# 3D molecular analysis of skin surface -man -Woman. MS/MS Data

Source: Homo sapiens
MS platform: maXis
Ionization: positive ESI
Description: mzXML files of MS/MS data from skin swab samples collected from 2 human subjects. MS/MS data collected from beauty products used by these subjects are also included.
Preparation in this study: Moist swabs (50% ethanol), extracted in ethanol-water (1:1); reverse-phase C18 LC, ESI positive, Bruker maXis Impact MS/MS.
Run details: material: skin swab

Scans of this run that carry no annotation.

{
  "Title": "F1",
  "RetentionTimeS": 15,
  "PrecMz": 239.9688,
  "data": [[230.050, 370], [223.990, 401], [221.042, 362], [218.986, 637], [217.947, 590], [216.950, 330], [210.972, 378], [200.972, 330], [198.942, 999], [194.026, 322], [192.015, 393], [191.026, 433], [188.964, 338], [184.990, 488], [184.047, 409], [183.979, 370], [178.995, 378], [177.988, 417], [166.001, 417], [164.954, 401], [157.063, 425], [156.074, 346], [151.991, 378], [148.009, 385], [140.907, 338], [126.970, 362], [114.013, 354], [108.960, 362]]
}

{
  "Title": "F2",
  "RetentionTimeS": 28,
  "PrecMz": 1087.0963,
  "data": [[961.040, 118], [924.004, 109], [923.013, 513], [922.775, 112], [922.006, 999], [829.996, 118], [812.595, 127], [789.979, 170], [754.151, 132], [714.882, 112], [696.395, 179], [679.058, 109], [678.992, 250], [678.036, 118], [635.525, 115], [574.553, 181], [534.858, 124], [467.125, 109], [374.151, 179], [360.931, 147], [358.764, 135], [340.931, 124], [266.079, 121], [166.090, 153], [163.024, 115], [126.016, 155], [121.077, 138], [120.076, 107]]
}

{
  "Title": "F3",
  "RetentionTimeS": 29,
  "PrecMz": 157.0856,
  "data": [[157.082, 999], [141.089, 174], [139.122, 143], [139.068, 139], [137.022, 163], [128.946, 170], [115.050, 222], [111.076, 214], [110.074, 174]]
}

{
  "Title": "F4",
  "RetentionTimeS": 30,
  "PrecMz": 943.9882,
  "data": [[943.986, 999], [929.098, 69], [831.126, 137], [740.127, 149], [723.159, 114], [719.888, 175], [717.055, 95], [715.713, 137], [690.128, 95], [644.023, 168], [638.821, 111], [598.863, 179], [565.672, 202], [527.131, 80], [524.047, 145], [521.108, 149], [507.402, 53], [501.145, 164], [492.115, 130], [374.995, 111], [335.795, 57], [311.334, 99], [249.064, 114], [180.893, 156]]
}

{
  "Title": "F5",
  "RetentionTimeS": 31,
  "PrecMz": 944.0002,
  "data": [[943.995, 999], [854.153, 215], [835.504, 266], [826.714, 234], [778.985, 228], [760.976, 247], [753.069, 228], [707.865, 63], [675.013, 209], [619.111, 164], [610.490, 209], [582.601, 322], [579.952, 253], [505.158, 152], [501.176, 335], [500.896, 285], [435.858, 164], [425.483, 266], [398.407, 164], [369.994, 253], [348.919, 234], [339.170, 190], [316.812, 171], [244.048, 253], [205.098, 202]]
}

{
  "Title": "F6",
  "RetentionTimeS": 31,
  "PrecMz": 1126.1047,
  "data": [[1040.652, 159], [1006.991, 152], [941.789, 187], [931.708, 144], [923.169, 144], [923.000, 152], [922.041, 323], [921.998, 218], [921.833, 190], [866.911, 128], [851.561, 268], [813.481, 136], [711.110, 144], [679.468, 187], [677.979, 128], [667.547, 152], [612.006, 140], [493.856, 163], [385.082, 214], [379.165, 210], [366.076, 124], [206.114, 210], [205.094, 999], [190.037, 245], [188.072, 770], [160.146, 152], [159.087, 175], [146.056, 128]]
}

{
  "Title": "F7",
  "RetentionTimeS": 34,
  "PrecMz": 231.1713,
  "data": [[231.169, 845], [229.152, 505], [229.113, 670], [216.113, 187], [216.087, 340], [215.143, 494], [213.171, 516], [212.135, 494], [197.072, 406], [188.124, 494], [187.143, 373], [185.958, 406], [183.114, 999], [169.087, 505], [167.994, 143], [163.037, 274], [153.058, 549], [148.906, 428], [143.964, 384], [132.102, 340], [125.956, 307], [118.082, 340], [115.949, 439], [115.052, 384], [98.942, 329], [76.971, 549]]
}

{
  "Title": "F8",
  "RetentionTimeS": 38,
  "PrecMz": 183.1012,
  "data": [[181.073, 886], [168.110, 677], [165.056, 806], [155.029, 612], [145.926, 290], [145.016, 500], [143.964, 580], [141.967, 757], [141.053, 612], [140.999, 242], [140.942, 628], [139.054, 564], [139.037, 515], [125.055, 500], [123.044, 773], [106.068, 661], [99.043, 693], [97.965, 354], [97.066, 725], [87.879, 999]]
}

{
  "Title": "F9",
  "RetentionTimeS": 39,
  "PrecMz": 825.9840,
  "data": [[822.016, 637], [785.970, 706], [710.811, 517], [583.922, 517], [582.970, 620], [581.946, 482], [569.042, 585], [531.925, 637], [472.898, 534], [471.898, 585], [469.938, 482], [469.899, 844], [459.146, 999], [452.729, 672], [451.903, 603], [341.949, 620], [339.892, 568], [321.929, 689], [302.831, 517], [266.888, 740], [263.892, 810], [254.921, 534], [250.917, 844], [249.897, 792], [246.054, 551], [222.007, 982], [147.950, 517], [96.869, 740]]
}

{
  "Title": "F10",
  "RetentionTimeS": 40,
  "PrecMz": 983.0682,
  "data": [[924.008, 45], [922.985, 235], [921.993, 999], [871.021, 153], [835.773, 255], [822.849, 191], [812.901, 255], [805.976, 172], [789.989, 216], [775.932, 235], [747.372, 197], [742.011, 242], [678.953, 146], [677.989, 331], [615.856, 140], [545.966, 178], [523.955, 191], [452.941, 204], [393.303, 305], [321.926, 204], [249.060, 267], [188.067, 229]]
}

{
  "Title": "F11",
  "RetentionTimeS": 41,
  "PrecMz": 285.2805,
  "data": [[283.261, 438], [283.184, 999], [283.137, 368], [270.850, 280], [252.009, 753], [245.069, 736], [241.134, 613], [240.020, 666], [239.083, 771], [226.121, 368], [226.070, 649], [225.107, 613], [223.096, 788], [214.177, 543], [213.081, 788], [194.005, 823], [192.973, 753], [183.094, 491], [155.200, 894], [150.078, 736], [115.086, 894], [112.028, 841]]
}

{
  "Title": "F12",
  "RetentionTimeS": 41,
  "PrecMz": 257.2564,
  "data": [[238.238, 599], [237.228, 866], [228.187, 83], [223.129, 883], [223.093, 500], [219.204, 766], [213.086, 683], [207.172, 483], [201.201, 466], [198.146, 683], [197.181, 316], [144.937, 999], [119.014, 899], [112.987, 716], [109.961, 450]]
}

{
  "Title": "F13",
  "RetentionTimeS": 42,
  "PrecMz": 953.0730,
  "data": [[927.841, 245], [927.229, 158], [923.675, 123], [923.003, 149], [922.990, 210], [922.964, 535], [922.091, 245], [922.022, 999], [921.553, 105], [921.100, 280], [906.843, 44], [905.804, 272], [875.443, 245], [843.720, 166], [826.038, 166], [804.411, 412], [763.192, 44], [742.494, 263], [690.896, 245], [664.372, 114], [662.588, 105], [650.312, 44], [647.911, 219], [501.135, 342], [497.209, 526], [334.155, 430], [205.098, 359], [183.097, 386]]
}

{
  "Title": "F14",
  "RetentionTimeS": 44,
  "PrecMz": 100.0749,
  "data": [[100.079, 789], [76.861, 999]]
}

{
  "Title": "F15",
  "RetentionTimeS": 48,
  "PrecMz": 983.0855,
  "data": [[956.164, 150], [955.672, 188], [943.993, 248], [928.453, 173], [923.985, 240], [923.019, 188], [922.109, 278], [922.005, 999], [921.112, 225], [868.004, 240], [803.835, 210], [790.003, 195], [786.868, 376], [674.934, 330], [567.941, 188], [565.936, 443], [542.794, 255], [523.058, 225], [496.277, 248], [451.992, 248], [406.062, 383], [387.980, 255], [379.113, 263], [370.977, 270], [350.906, 270], [329.970, 210], [236.952, 173], [150.064, 285]]
}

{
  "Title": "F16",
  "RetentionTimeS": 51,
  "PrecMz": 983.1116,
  "data": [[949.524, 87], [946.178, 123], [945.052, 150], [943.987, 128], [943.933, 105], [927.793, 46], [925.908, 146], [923.996, 173], [923.038, 219], [922.992, 87], [922.309, 192], [922.011, 999], [865.959, 178], [859.926, 201], [836.049, 146], [826.782, 119], [806.021, 150], [689.761, 164], [666.385, 64], [567.168, 150]]
}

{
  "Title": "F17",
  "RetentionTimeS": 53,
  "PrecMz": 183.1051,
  "data": [[181.072, 812], [170.015, 268], [167.978, 406], [167.144, 284], [166.088, 406], [165.087, 528], [165.051, 309], [163.075, 390], [163.022, 317], [161.974, 301], [156.069, 252], [155.073, 406], [152.082, 317], [151.053, 325], [146.055, 325], [145.055, 398], [142.003, 447], [141.956, 999], [139.966, 374], [137.056, 455], [128.985, 276], [125.985, 309], [125.050, 301], [121.851, 374], [119.048, 292], [111.080, 333], [97.982, 325], [96.014, 431]]
}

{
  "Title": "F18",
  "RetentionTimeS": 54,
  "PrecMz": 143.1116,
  "data": [[141.138, 425], [141.091, 606], [141.056, 319], [127.032, 478], [125.113, 234], [125.096, 999], [120.028, 202], [115.054, 553], [113.941, 425], [113.061, 393], [107.081, 383], [99.956, 468]]
}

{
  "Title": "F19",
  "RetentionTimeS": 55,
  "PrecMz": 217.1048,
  "data": [[217.107, 625], [209.091, 374], [201.096, 235], [198.037, 330], [193.000, 287], [187.917, 426], [184.112, 417], [174.989, 999], [173.080, 391], [149.068, 330], [119.923, 61], [84.890, 356]]
}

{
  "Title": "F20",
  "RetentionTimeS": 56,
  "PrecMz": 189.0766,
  "data": [[187.134, 547], [173.138, 488], [170.066, 476], [167.981, 440], [163.938, 464], [149.966, 547], [147.972, 416], [147.061, 523], [146.056, 500], [145.933, 618], [144.082, 512], [143.069, 404], [142.062, 488], [128.985, 285], [128.062, 274], [119.075, 785], [118.060, 999], [117.054, 547], [115.050, 714], [110.940, 393]]
}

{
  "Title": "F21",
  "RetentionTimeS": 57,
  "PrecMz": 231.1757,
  "data": [[231.172, 999], [229.226, 398], [229.157, 505], [229.111, 387], [229.090, 516], [217.147, 279], [214.177, 516], [200.814, 623], [195.912, 322], [189.957, 236], [183.111, 398], [157.065, 451], [156.960, 365], [146.966, 526], [135.917, 516], [132.945, 398], [130.936, 365], [128.951, 365]]
}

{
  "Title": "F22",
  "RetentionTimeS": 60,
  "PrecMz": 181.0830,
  "data": [[181.084, 872], [179.069, 690], [165.089, 636], [162.012, 926], [159.972, 672], [157.989, 436], [155.108, 636], [141.953, 254], [136.112, 763], [126.947, 690], [120.034, 963], [115.057, 763], [113.964, 999]]
}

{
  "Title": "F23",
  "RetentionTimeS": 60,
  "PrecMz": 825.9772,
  "data": [[825.966, 999], [816.821, 248], [677.966, 242], [612.838, 300], [588.389, 189], [583.941, 235], [581.944, 424], [574.916, 307], [565.962, 313], [559.897, 183], [510.882, 261], [470.901, 209], [457.991, 222], [451.050, 183], [406.062, 327], [359.892, 287], [337.906, 287], [335.890, 372], [332.786, 248], [322.862, 189], [319.200, 229], [309.049, 313], [298.996, 248], [264.886, 372], [263.909, 248], [245.892, 235], [227.917, 248], [175.983, 255]]
}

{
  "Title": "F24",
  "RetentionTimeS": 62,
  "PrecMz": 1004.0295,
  "data": [[1004.017, 145], [946.007, 250], [944.994, 381], [944.086, 375], [943.995, 999], [922.006, 250], [840.821, 217], [813.003, 191], [810.870, 79], [810.202, 85], [799.440, 335], [763.987, 322], [755.938, 85], [731.472, 92], [712.648, 315], [700.976, 256], [690.870, 151], [646.914, 270], [613.143, 79], [611.961, 191], [534.931, 151], [485.019, 105], [440.887, 335], [355.034, 230], [319.929, 204]]
}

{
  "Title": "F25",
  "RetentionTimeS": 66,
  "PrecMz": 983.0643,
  "data": [[944.073, 230], [944.018, 154], [943.956, 128], [923.009, 186], [922.290, 205], [922.008, 999], [901.186, 250], [900.726, 230], [892.159, 230], [834.962, 314], [793.930, 256], [700.887, 230], [661.881, 135], [617.017, 243], [524.989, 384], [404.680, 135], [302.073, 218]]
}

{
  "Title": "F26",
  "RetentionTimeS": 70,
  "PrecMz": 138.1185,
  "data": [[136.077, 749], [125.965, 615], [121.035, 999], [113.035, 557], [96.961, 711]]
}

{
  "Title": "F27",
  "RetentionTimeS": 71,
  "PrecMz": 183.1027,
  "data": [[183.100, 999], [181.166, 94], [173.014, 270], [167.110, 286], [156.990, 323], [154.039, 42], [153.963, 307], [149.058, 83], [142.164, 99], [141.960, 270], [128.989, 203], [114.997, 265], [106.031, 193], [97.063, 99], [92.026, 260]]
}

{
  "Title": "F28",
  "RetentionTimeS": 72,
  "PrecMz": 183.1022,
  "data": [[183.098, 999], [181.077, 259], [167.100, 189], [165.094, 370], [164.933, 280], [141.956, 489], [140.053, 405], [128.937, 210], [113.962, 286], [105.066, 307], [98.067, 342], [97.970, 314]]
}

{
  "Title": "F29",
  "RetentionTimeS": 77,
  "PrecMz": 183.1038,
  "data": [[181.074, 572], [170.085, 475], [165.056, 244], [162.999, 646], [159.966, 292], [147.077, 463], [141.959, 999], [137.098, 487], [135.985, 414], [123.080, 524], [112.955, 292], [111.093, 572], [107.081, 317], [97.971, 475]]
}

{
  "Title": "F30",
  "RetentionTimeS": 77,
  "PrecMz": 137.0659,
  "data": [[121.039, 979], [120.974, 999], [119.962, 764], [114.973, 960], [113.960, 372], [110.973, 588], [95.017, 627]]
}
